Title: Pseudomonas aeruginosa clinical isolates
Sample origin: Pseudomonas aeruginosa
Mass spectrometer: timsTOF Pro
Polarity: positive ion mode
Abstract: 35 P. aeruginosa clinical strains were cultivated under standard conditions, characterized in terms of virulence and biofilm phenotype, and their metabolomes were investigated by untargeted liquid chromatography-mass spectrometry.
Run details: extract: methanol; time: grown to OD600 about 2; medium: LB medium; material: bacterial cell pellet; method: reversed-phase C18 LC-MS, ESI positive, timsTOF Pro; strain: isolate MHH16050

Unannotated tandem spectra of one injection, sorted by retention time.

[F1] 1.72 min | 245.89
- 182.98 (49)
- 148.11 (30)
- 134.19 (28)
- 133.21 (197)
- 118.34 (77)
- 116.34 (25)
- 116.31 (31)
- 102.44 (21)
- 88.54 (29)
- 87.61 (41)
- 87.57 (28)
- 86.62 (999)
- 84.62 (62)
- 84.58 (190)
- 72.73 (183)
- 69.74 (64)
- 56.83 (20)

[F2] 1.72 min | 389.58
- 275.92 (71)
- 260.89 (41)
- 258.86 (72)
- 257.89 (75)
- 257.85 (498)
- 241.83 (46)
- 240.83 (647)
- 239.87 (40)
- 239.84 (92)
- 222.83 (64)
- 214.91 (79)
- 212.87 (67)
- 211.88 (55)
- 194.90 (65)
- 148.13 (38)
- 147.17 (69)
- 147.13 (291)
- 132.26 (476)
- 130.25 (84)
- 130.22 (330)
- 129.24 (124)
- 102.44 (100)
- 101.46 (63)
- 87.61 (79)
- 86.62 (638)
- 85.58 (37)
- 84.62 (46)
- 84.58 (999)

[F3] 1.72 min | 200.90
- 184.93 (228)
- 183.94 (88)
- 155.09 (201)
- 142.56 (47)
- 138.08 (93)
- 130.25 (88)
- 111.37 (91)
- 99.46 (113)
- 98.45 (51)
- 90.54 (663)
- 88.52 (108)
- 85.58 (191)
- 84.58 (999)
- 73.67 (166)
- 58.83 (135)
- 57.84 (98)
- 56.83 (419)

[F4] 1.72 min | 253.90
- 253.91 (185)
- 235.83 (138)
- 205.86 (120)
- 196.88 (143)
- 194.94 (999)
- 193.96 (764)
- 193.89 (185)
- 191.89 (117)
- 189.92 (203)
- 178.93 (175)
- 168.06 (110)
- 167.06 (253)
- 154.09 (112)
- 140.18 (104)
- 136.20 (206)
- 133.22 (112)
- 125.27 (290)
- 123.27 (154)
- 122.32 (125)
- 110.39 (277)
- 106.40 (110)
- 99.47 (136)
- 98.48 (355)
- 85.56 (107)
- 81.61 (110)
- 80.63 (130)
- 70.73 (449)
- 54.84 (117)

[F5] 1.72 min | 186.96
- 186.94 (999)
- 184.93 (62)
- 169.01 (52)
- 160.05 (56)
- 141.15 (42)
- 120.29 (78)
- 116.34 (665)
- 115.33 (158)
- 90.52 (100)
- 90.43 (76)
- 89.54 (68)
- 86.62 (118)
- 86.62 (136)
- 84.62 (208)
- 71.72 (92)
- 70.73 (382)
- 69.74 (82)
- 69.70 (70)
- 68.73 (84)
- 57.74 (62)
- 56.83 (132)

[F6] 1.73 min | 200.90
- 182.95 (146)
- 181.97 (48)
- 155.97 (22)
- 155.48 (25)
- 155.12 (165)
- 155.09 (324)
- 154.92 (21)
- 154.17 (49)
- 138.09 (39)
- 130.23 (31)
- 112.41 (49)
- 112.39 (58)
- 110.38 (51)
- 90.54 (357)
- 86.62 (106)
- 85.58 (88)
- 84.62 (97)
- 84.58 (999)
- 81.63 (30)
- 70.73 (52)
- 56.83 (196)
- 55.85 (62)

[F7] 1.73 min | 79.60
- 79.60 (383)
- 79.57 (74)
- 65.38 (28)
- 64.71 (999)
- 63.71 (80)
- 62.75 (164)
- 61.75 (236)
- 49.81 (207)
- 47.85 (132)
- 46.85 (179)

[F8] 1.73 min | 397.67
- 295.39 (39)
- 267.88 (40)
- 266.81 (127)
- 259.91 (95)
- 251.90 (39)
- 250.89 (358)
- 249.83 (48)
- 223.92 (120)
- 222.91 (616)
- 179.02 (55)
- 178.03 (208)
- 166.01 (37)
- 161.08 (66)
- 147.13 (139)
- 138.18 (83)
- 136.19 (62)
- 133.18 (55)
- 121.28 (39)
- 111.39 (142)
- 110.39 (999)
- 110.27 (44)
- 95.50 (165)
- 93.51 (89)
- 92.52 (38)
- 86.62 (67)
- 84.58 (60)
- 83.61 (196)
- 56.83 (37)

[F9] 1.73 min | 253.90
- 253.90 (332)
- 253.83 (141)
- 236.88 (125)
- 219.87 (108)
- 205.87 (84)
- 195.94 (92)
- 194.94 (999)
- 193.96 (257)
- 193.90 (68)
- 190.91 (81)
- 178.93 (68)
- 167.06 (224)
- 166.08 (84)
- 143.16 (103)
- 136.20 (241)
- 125.27 (90)
- 123.28 (105)
- 120.29 (77)
- 118.32 (130)
- 113.39 (72)
- 110.39 (338)
- 109.41 (77)
- 98.48 (132)
- 83.60 (70)
- 73.70 (94)
- 72.73 (84)
- 70.73 (433)
- 55.84 (95)

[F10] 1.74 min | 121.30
- 121.30 (621)
- 106.40 (86)
- 105.41 (326)
- 104.43 (82)
- 103.43 (865)
- 93.53 (323)
- 91.53 (505)
- 88.53 (60)
- 81.60 (60)
- 77.64 (999)
- 74.69 (76)
- 74.64 (52)
- 65.74 (74)
- 53.85 (56)
- 51.85 (159)

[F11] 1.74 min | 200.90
- 200.91 (42)
- 200.87 (38)
- 185.87 (34)
- 184.93 (62)
- 182.96 (31)
- 182.95 (48)
- 182.84 (31)
- 156.09 (85)
- 155.09 (208)
- 155.02 (32)
- 143.04 (46)
- 141.19 (44)
- 138.17 (41)
- 130.22 (97)
- 129.24 (38)
- 127.28 (75)
- 127.24 (48)
- 122.30 (47)
- 113.41 (48)
- 90.54 (240)
- 85.58 (80)
- 84.62 (87)
- 84.58 (999)
- 72.71 (53)
- 70.73 (55)
- 67.73 (50)
- 58.83 (65)
- 56.83 (112)

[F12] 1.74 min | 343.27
- 343.27 (111)
- 325.16 (42)
- 243.87 (323)
- 225.91 (85)
- 215.91 (86)
- 214.91 (814)
- 214.79 (57)
- 208.92 (54)
- 207.90 (65)
- 180.98 (69)
- 169.07 (143)
- 166.09 (50)
- 147.13 (76)
- 130.22 (140)
- 129.28 (123)
- 128.27 (45)
- 123.28 (50)
- 102.44 (42)
- 101.50 (66)
- 100.48 (44)
- 86.62 (128)
- 85.62 (81)
- 84.62 (947)
- 72.73 (81)
- 71.72 (125)
- 70.73 (999)
- 57.81 (50)
- 56.83 (54)

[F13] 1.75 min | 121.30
- 121.30 (703)
- 105.41 (549)
- 104.42 (80)
- 103.43 (876)
- 102.43 (88)
- 94.50 (86)
- 93.53 (461)
- 92.53 (142)
- 91.53 (607)
- 80.62 (84)
- 77.64 (999)
- 77.59 (80)
- 70.17 (88)
- 65.75 (156)
- 56.83 (88)
- 51.90 (27)
- 51.85 (219)

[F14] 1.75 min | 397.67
- 397.68 (41)
- 267.88 (42)
- 266.81 (81)
- 265.87 (33)
- 259.91 (75)
- 251.90 (48)
- 250.89 (340)
- 231.35 (28)
- 223.92 (84)
- 222.92 (752)
- 179.02 (32)
- 178.03 (153)
- 147.13 (79)
- 138.22 (30)
- 138.18 (115)
- 137.16 (48)
- 130.22 (31)
- 111.39 (64)
- 110.39 (999)
- 95.50 (99)
- 93.51 (60)
- 91.53 (30)
- 87.57 (42)
- 86.62 (35)
- 83.61 (110)
- 70.73 (68)
- 66.73 (33)
- 56.83 (31)

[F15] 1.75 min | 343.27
- 325.16 (51)
- 244.87 (43)
- 243.91 (33)
- 243.87 (223)
- 225.92 (52)
- 215.91 (56)
- 214.91 (830)
- 214.82 (30)
- 208.92 (43)
- 185.87 (29)
- 181.01 (45)
- 180.98 (56)
- 169.07 (77)
- 167.94 (89)
- 165.09 (43)
- 147.13 (36)
- 129.28 (71)
- 120.31 (44)
- 101.50 (113)
- 98.48 (30)
- 86.62 (28)
- 85.61 (98)
- 84.62 (999)
- 84.58 (155)
- 83.61 (38)
- 72.73 (152)
- 70.73 (931)
- 57.81 (33)

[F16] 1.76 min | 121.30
- 121.30 (246)
- 119.31 (57)
- 105.41 (200)
- 104.43 (63)
- 103.43 (810)
- 102.05 (22)
- 94.52 (81)
- 93.53 (209)
- 92.53 (137)
- 91.53 (433)
- 78.64 (51)
- 77.64 (999)
- 76.64 (55)
- 65.74 (51)
- 65.68 (53)
- 62.71 (52)
- 56.83 (56)

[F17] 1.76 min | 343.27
- 244.87 (49)
- 243.87 (216)
- 225.91 (72)
- 215.91 (40)
- 214.91 (390)
- 208.92 (53)
- 207.94 (35)
- 207.90 (54)
- 180.98 (57)
- 169.06 (37)
- 167.93 (57)
- 165.10 (49)
- 148.13 (37)
- 147.13 (84)
- 132.26 (58)
- 130.22 (83)
- 129.28 (188)
- 111.40 (49)
- 102.44 (34)
- 101.50 (69)
- 86.63 (34)
- 85.61 (58)
- 84.62 (905)
- 84.58 (87)
- 72.73 (105)
- 71.72 (40)
- 70.73 (999)
- 56.83 (33)

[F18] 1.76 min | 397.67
- 397.67 (40)
- 361.36 (24)
- 269.77 (26)
- 266.81 (32)
- 260.89 (24)
- 259.91 (107)
- 250.89 (115)
- 223.92 (47)
- 222.92 (438)
- 206.95 (24)
- 205.92 (51)
- 178.03 (200)
- 155.05 (27)
- 147.13 (60)
- 138.18 (82)
- 137.17 (55)
- 130.22 (63)
- 111.39 (44)
- 110.39 (999)
- 96.52 (22)
- 95.50 (125)
- 93.51 (131)
- 86.62 (63)
- 85.58 (22)
- 84.58 (26)
- 83.61 (147)
- 69.74 (24)
- 56.83 (32)

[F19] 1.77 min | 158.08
- 158.08 (487)
- 158.05 (58)
- 143.16 (58)
- 142.16 (44)
- 141.16 (80)
- 139.09 (49)
- 130.23 (330)
- 129.13 (24)
- 122.22 (66)
- 117.24 (277)
- 115.90 (34)
- 112.39 (999)
- 107.34 (100)
- 95.53 (58)
- 95.51 (72)
- 89.49 (56)
- 85.53 (64)
- 84.62 (76)
- 79.60 (58)
- 72.73 (68)
- 70.73 (444)
- 68.73 (61)
- 63.73 (80)
- 61.75 (71)

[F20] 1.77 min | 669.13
- 526.17 (36)
- 429.82 (35)
- 428.81 (271)
- 348.13 (29)
- 231.83 (64)
- 177.96 (27)
- 137.19 (68)
- 136.19 (999)
- 97.46 (119)

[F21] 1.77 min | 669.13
- 544.50 (25)
- 526.18 (24)
- 445.05 (23)
- 429.82 (32)
- 428.81 (313)
- 232.84 (27)
- 231.83 (119)
- 147.13 (23)
- 137.18 (71)
- 136.19 (999)
- 119.28 (21)
- 97.46 (111)

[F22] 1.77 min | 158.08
- 158.14 (25)
- 158.08 (651)
- 158.05 (85)
- 141.16 (225)
- 130.23 (93)
- 117.24 (183)
- 113.39 (74)
- 112.39 (953)
- 107.34 (57)
- 105.88 (65)
- 99.45 (90)
- 95.50 (52)
- 84.62 (145)
- 73.62 (85)
- 71.72 (81)
- 71.16 (79)
- 70.73 (999)
- 68.73 (57)
- 63.74 (76)
- 61.73 (68)
- 55.84 (81)

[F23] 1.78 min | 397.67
- 397.68 (52)
- 361.35 (33)
- 267.88 (24)
- 267.82 (36)
- 266.82 (65)
- 259.91 (73)
- 251.90 (41)
- 250.89 (235)
- 223.92 (53)
- 222.91 (386)
- 178.03 (49)
- 148.11 (39)
- 147.13 (79)
- 138.18 (59)
- 137.17 (24)
- 136.19 (48)
- 123.27 (25)
- 123.26 (24)
- 119.28 (31)
- 111.38 (30)
- 110.39 (999)
- 95.51 (158)
- 93.51 (117)
- 86.62 (49)
- 84.58 (49)
- 83.61 (118)
- 82.62 (29)
- 56.83 (25)

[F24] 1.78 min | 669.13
- 527.19 (23)
- 526.17 (35)
- 429.82 (54)
- 428.81 (227)
- 348.14 (26)
- 232.83 (20)
- 231.83 (111)
- 137.18 (69)
- 136.19 (999)
- 97.46 (162)

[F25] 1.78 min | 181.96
- 165.01 (86)
- 164.01 (26)
- 153.12 (38)
- 147.10 (114)
- 137.20 (84)
- 137.19 (51)
- 136.20 (999)
- 123.26 (302)
- 119.30 (315)
- 117.32 (64)
- 107.39 (251)
- 105.40 (152)
- 96.48 (64)
- 95.49 (155)
- 92.53 (74)
- 91.53 (469)
- 84.58 (61)
- 77.64 (146)
- 67.75 (53)
- 65.74 (156)

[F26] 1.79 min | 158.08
- 158.11 (22)
- 158.08 (404)
- 158.05 (24)
- 141.16 (52)
- 130.23 (134)
- 129.23 (33)
- 118.20 (43)
- 117.24 (110)
- 114.38 (39)
- 112.39 (999)
- 111.40 (42)
- 107.34 (36)
- 99.43 (69)
- 89.49 (39)
- 85.61 (45)
- 84.62 (137)
- 84.58 (33)
- 79.58 (50)
- 77.64 (56)
- 70.73 (356)

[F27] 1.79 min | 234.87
- 234.87 (999)
- 216.88 (20)
- 207.92 (27)
- 206.92 (130)
- 167.93 (32)
- 166.01 (105)
- 163.08 (21)
- 162.07 (116)
- 148.10 (29)
- 146.12 (238)
- 140.10 (28)
- 138.18 (47)
- 130.22 (30)
- 128.23 (29)
- 123.27 (30)
- 121.27 (47)
- 121.26 (24)
- 110.39 (826)
- 98.48 (23)
- 95.50 (38)
- 93.51 (133)
- 84.62 (27)
- 84.58 (65)
- 83.61 (149)
- 82.61 (253)
- 81.61 (138)
- 77.64 (24)
- 70.73 (266)

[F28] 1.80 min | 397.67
- 397.67 (36)
- 267.88 (34)
- 267.82 (43)
- 266.81 (96)
- 259.90 (48)
- 250.89 (193)
- 233.86 (73)
- 223.91 (35)
- 222.91 (568)
- 178.02 (171)
- 147.13 (175)
- 138.18 (100)
- 137.17 (51)
- 136.19 (59)
- 129.28 (35)
- 123.27 (56)
- 118.34 (40)
- 111.38 (46)
- 110.39 (999)
- 95.50 (128)
- 93.51 (135)
- 91.53 (33)
- 86.62 (164)
- 85.61 (36)
- 83.61 (136)
- 70.73 (75)
- 69.74 (33)
- 56.83 (33)

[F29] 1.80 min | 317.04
- 213.82 (34)
- 199.83 (41)
- 188.97 (64)
- 171.94 (85)
- 171.00 (81)
- 169.98 (46)
- 167.02 (54)
- 162.00 (47)
- 148.10 (30)
- 147.13 (75)
- 144.10 (43)
- 142.14 (43)
- 132.26 (60)
- 130.26 (105)
- 130.22 (273)
- 129.28 (72)
- 116.34 (109)
- 112.34 (50)
- 102.46 (51)
- 101.46 (134)
- 96.48 (54)
- 86.62 (334)
- 85.58 (118)
- 84.62 (137)
- 84.58 (999)
- 83.61 (101)
- 70.73 (177)
- 56.83 (139)

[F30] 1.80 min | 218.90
- 201.86 (29)
- 199.90 (42)
- 189.92 (26)
- 171.94 (37)
- 167.99 (32)
- 155.05 (33)
- 132.25 (37)
- 132.20 (39)
- 128.25 (48)
- 118.34 (40)
- 114.34 (76)
- 102.44 (51)
- 99.47 (46)
- 93.51 (67)
- 90.55 (51)
- 86.62 (999)
- 84.62 (47)
- 84.58 (88)
- 74.69 (123)
- 70.73 (44)
- 69.74 (32)
- 56.83 (114)

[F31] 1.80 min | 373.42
- 355.27 (237)
- 245.89 (48)
- 244.85 (116)
- 244.82 (199)
- 228.87 (56)
- 226.86 (44)
- 225.87 (42)
- 209.88 (89)
- 208.88 (201)
- 207.90 (105)
- 181.97 (46)
- 180.98 (524)
- 180.00 (179)
- 148.11 (63)
- 137.19 (43)
- 134.18 (90)
- 132.26 (48)
- 130.22 (41)
- 129.28 (67)
- 102.44 (154)
- 101.46 (102)
- 86.62 (62)
- 84.62 (69)
- 84.58 (615)
- 83.61 (263)
- 72.73 (67)
- 70.73 (999)
- 56.83 (70)

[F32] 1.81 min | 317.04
- 243.87 (39)
- 195.91 (66)
- 194.90 (38)
- 188.97 (143)
- 181.96 (40)
- 171.00 (45)
- 168.99 (40)
- 152.09 (39)
- 147.16 (41)
- 147.14 (46)
- 147.09 (55)
- 143.20 (79)
- 143.16 (100)
- 132.26 (61)
- 130.22 (247)
- 129.28 (82)
- 129.24 (97)
- 119.28 (66)
- 105.42 (54)
- 101.47 (139)
- 86.62 (278)
- 84.58 (999)
- 74.69 (68)
- 72.73 (78)
- 70.73 (69)
- 69.74 (63)
- 60.79 (58)
- 56.83 (149)

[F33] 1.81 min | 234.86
- 234.87 (999)
- 217.88 (24)
- 216.88 (64)
- 206.92 (99)
- 189.94 (41)
- 171.94 (23)
- 166.01 (63)
- 162.07 (110)
- 153.09 (19)
- 149.10 (18)
- 146.12 (133)
- 138.18 (31)
- 137.19 (49)
- 128.23 (32)
- 121.27 (67)
- 110.39 (573)
- 98.48 (24)
- 95.50 (29)
- 94.50 (42)
- 93.51 (114)
- 86.62 (37)
- 84.58 (28)
- 83.61 (311)
- 82.61 (200)
- 81.61 (47)
- 70.73 (368)
- 68.73 (33)
- 56.83 (73)

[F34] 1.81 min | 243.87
- 226.86 (102)
- 226.82 (40)
- 225.87 (43)
- 225.86 (24)
- 208.88 (33)
- 180.98 (142)
- 180.94 (44)
- 156.97 (26)
- 156.08 (24)
- 142.18 (25)
- 139.08 (38)
- 136.17 (22)
- 134.19 (60)
- 130.22 (41)
- 116.34 (75)
- 115.37 (999)
- 98.44 (32)
- 97.50 (55)
- 88.55 (49)
- 86.62 (108)
- 85.61 (31)
- 85.58 (88)
- 84.62 (60)
- 84.58 (837)
- 83.61 (32)
- 71.72 (108)
- 70.73 (652)
- 68.73 (32)

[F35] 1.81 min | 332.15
- 200.90 (54)
- 182.95 (20)
- 136.19 (125)
- 133.25 (76)
- 132.26 (999)
- 123.27 (84)
- 119.28 (24)
- 97.46 (28)
- 90.54 (28)
- 87.61 (62)
- 86.62 (921)
- 84.58 (71)
- 72.72 (33)

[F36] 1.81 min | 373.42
- 356.29 (75)
- 356.26 (62)
- 355.27 (186)
- 244.86 (163)
- 244.82 (96)
- 240.82 (45)
- 225.87 (88)
- 208.88 (213)
- 207.90 (202)
- 180.98 (590)
- 180.00 (123)
- 175.02 (59)
- 148.11 (156)
- 147.13 (77)
- 147.12 (50)
- 134.18 (87)
- 132.25 (68)
- 130.22 (214)
- 126.29 (40)
- 102.44 (159)
- 101.46 (60)
- 88.54 (64)
- 84.62 (75)
- 84.58 (695)
- 83.61 (272)
- 72.72 (59)
- 71.72 (48)
- 70.73 (999)

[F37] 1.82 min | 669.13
- 526.18 (23)
- 429.82 (35)
- 428.81 (239)
- 348.14 (28)
- 231.83 (102)
- 137.18 (66)
- 136.19 (999)
- 123.27 (26)
- 97.46 (113)

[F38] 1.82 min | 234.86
- 234.87 (999)
- 217.88 (28)
- 216.88 (103)
- 206.92 (58)
- 189.96 (25)
- 172.99 (20)
- 166.01 (48)
- 162.07 (145)
- 146.12 (145)
- 142.04 (20)
- 138.18 (48)
- 128.23 (24)
- 121.29 (30)
- 117.86 (24)
- 111.38 (65)
- 110.39 (856)
- 110.34 (25)
- 93.51 (206)
- 87.61 (37)
- 86.62 (35)
- 84.62 (27)
- 83.61 (300)
- 82.61 (185)
- 81.61 (144)
- 74.65 (46)
- 70.73 (372)
- 56.83 (29)
- 54.83 (42)

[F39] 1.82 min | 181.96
- 181.97 (28)
- 181.96 (52)
- 165.02 (30)
- 165.01 (82)
- 147.10 (117)
- 137.20 (92)
- 137.16 (33)
- 136.20 (999)
- 124.26 (72)
- 123.26 (459)
- 119.30 (441)
- 118.32 (86)
- 107.39 (255)
- 105.41 (129)
- 104.90 (31)
- 98.39 (43)
- 95.49 (147)
- 92.53 (77)
- 91.53 (495)
- 90.02 (25)
- 84.58 (55)
- 77.64 (105)
- 65.74 (150)
- 57.72 (43)

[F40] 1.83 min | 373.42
- 355.28 (140)
- 257.85 (55)
- 245.88 (55)
- 244.85 (128)
- 244.79 (42)
- 225.87 (75)
- 209.88 (78)
- 208.88 (296)
- 207.90 (268)
- 180.98 (417)
- 180.00 (86)
- 148.11 (182)
- 147.13 (60)
- 138.20 (61)
- 134.19 (89)
- 132.26 (193)
- 130.22 (91)
- 129.28 (79)
- 102.44 (250)
- 95.51 (39)
- 86.62 (69)
- 84.62 (132)
- 84.61 (38)
- 84.58 (678)
- 83.61 (308)
- 72.72 (42)
- 70.73 (999)
- 56.83 (43)

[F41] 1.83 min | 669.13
- 544.50 (24)
- 526.18 (57)
- 429.82 (28)
- 428.81 (237)
- 348.14 (30)
- 231.83 (102)
- 137.18 (60)
- 136.19 (999)
- 123.27 (29)
- 119.28 (27)
- 97.46 (118)

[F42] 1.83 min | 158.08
- 158.08 (548)
- 158.06 (21)
- 141.16 (84)
- 130.23 (120)
- 117.24 (33)
- 113.37 (46)
- 112.39 (999)
- 107.34 (28)
- 103.43 (34)
- 95.50 (39)
- 86.62 (48)
- 84.62 (49)
- 84.59 (32)
- 83.61 (32)
- 73.62 (69)
- 71.72 (49)
- 71.70 (29)
- 70.73 (661)
- 61.73 (29)

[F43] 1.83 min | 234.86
- 234.87 (999)
- 217.86 (24)
- 216.88 (46)
- 207.92 (25)
- 206.92 (84)
- 169.07 (24)
- 166.01 (85)
- 162.07 (106)
- 154.09 (33)
- 149.12 (30)
- 146.12 (130)
- 138.18 (31)
- 123.27 (42)
- 121.27 (24)
- 115.37 (28)
- 111.38 (35)
- 110.39 (906)
- 109.36 (31)
- 93.51 (126)
- 91.54 (23)
- 88.54 (27)
- 86.61 (27)
- 83.61 (211)
- 82.61 (224)
- 81.61 (127)
- 71.72 (30)
- 70.73 (504)
- 56.83 (65)

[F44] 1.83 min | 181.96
- 168.01 (27)
- 166.01 (47)
- 165.01 (148)
- 163.99 (25)
- 147.10 (169)
- 137.20 (96)
- 137.18 (21)
- 136.20 (999)
- 124.26 (54)
- 123.26 (755)
- 119.30 (385)
- 107.39 (237)
- 106.40 (34)
- 105.41 (103)
- 96.48 (32)
- 95.49 (206)
- 93.53 (31)
- 92.53 (36)
- 91.53 (543)
- 77.64 (260)
- 65.74 (158)
- 51.85 (77)

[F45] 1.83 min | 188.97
- 188.95 (999)
- 172.01 (74)
- 171.02 (236)
- 170.01 (148)
- 169.01 (137)
- 155.07 (179)
- 154.08 (253)
- 144.18 (105)
- 144.15 (128)
- 143.15 (176)
- 143.12 (137)
- 142.15 (111)
- 130.21 (117)
- 126.29 (125)
- 118.34 (606)
- 118.32 (376)
- 116.32 (125)
- 112.39 (120)
- 102.44 (288)
- 96.45 (114)
- 91.53 (117)
- 89.53 (222)
- 86.62 (663)
- 84.62 (305)
- 84.58 (322)
- 72.73 (877)
- 71.72 (114)
- 56.83 (202)

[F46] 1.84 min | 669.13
- 544.50 (22)
- 526.17 (45)
- 429.82 (31)
- 428.81 (269)
- 231.83 (107)
- 137.18 (63)
- 136.19 (999)
- 97.46 (144)

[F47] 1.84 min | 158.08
- 158.08 (666)
- 142.15 (61)
- 141.16 (123)
- 130.23 (89)
- 117.24 (106)
- 113.38 (32)
- 112.39 (999)
- 103.43 (62)
- 99.46 (38)
- 95.50 (61)
- 85.61 (35)
- 84.62 (38)
- 79.58 (30)
- 77.64 (25)
- 73.62 (65)
- 71.70 (25)
- 70.73 (999)
- 68.73 (69)
- 58.81 (27)

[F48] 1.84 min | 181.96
- 166.01 (42)
- 165.02 (29)
- 154.09 (24)
- 147.10 (140)
- 137.20 (56)
- 136.20 (999)
- 124.26 (56)
- 123.26 (502)
- 119.30 (337)
- 107.39 (109)
- 105.40 (133)
- 96.48 (42)
- 95.49 (180)
- 91.53 (490)
- 78.63 (76)
- 77.64 (227)
- 65.74 (92)
- 63.75 (47)
- 53.85 (39)
- 51.85 (45)

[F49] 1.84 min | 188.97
- 188.95 (999)
- 188.83 (76)
- 172.01 (152)
- 171.02 (715)
- 170.01 (124)
- 169.01 (87)
- 168.01 (84)
- 161.02 (138)
- 157.07 (59)
- 148.11 (110)
- 143.16 (76)
- 130.22 (191)
- 121.76 (166)
- 118.34 (597)
- 118.32 (529)
- 117.32 (180)
- 116.32 (236)
- 106.42 (177)
- 91.53 (259)
- 86.62 (768)
- 84.62 (400)
- 84.58 (321)
- 72.73 (566)
- 70.73 (180)
- 69.74 (335)
- 65.74 (214)
- 55.85 (183)

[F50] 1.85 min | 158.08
- 158.08 (929)
- 142.15 (31)
- 141.16 (92)
- 130.23 (60)
- 117.24 (52)
- 115.37 (38)
- 113.38 (41)
- 113.37 (23)
- 112.39 (999)
- 105.36 (31)
- 98.49 (22)
- 97.50 (27)
- 89.49 (36)
- 85.61 (37)
- 73.62 (46)
- 71.70 (59)
- 70.73 (792)
- 53.84 (23)

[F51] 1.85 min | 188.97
- 188.95 (798)
- 171.01 (301)
- 170.01 (37)
- 169.99 (75)
- 169.01 (124)
- 156.07 (71)
- 155.07 (79)
- 147.17 (59)
- 143.16 (55)
- 143.07 (53)
- 142.15 (55)
- 135.25 (81)
- 132.12 (79)
- 130.22 (205)
- 119.33 (89)
- 118.34 (156)
- 117.32 (144)
- 116.32 (164)
- 113.37 (77)
- 110.41 (81)
- 102.44 (89)
- 86.62 (999)
- 84.62 (77)
- 72.73 (851)
- 71.71 (91)
- 57.83 (175)
- 56.84 (89)
- 54.83 (91)
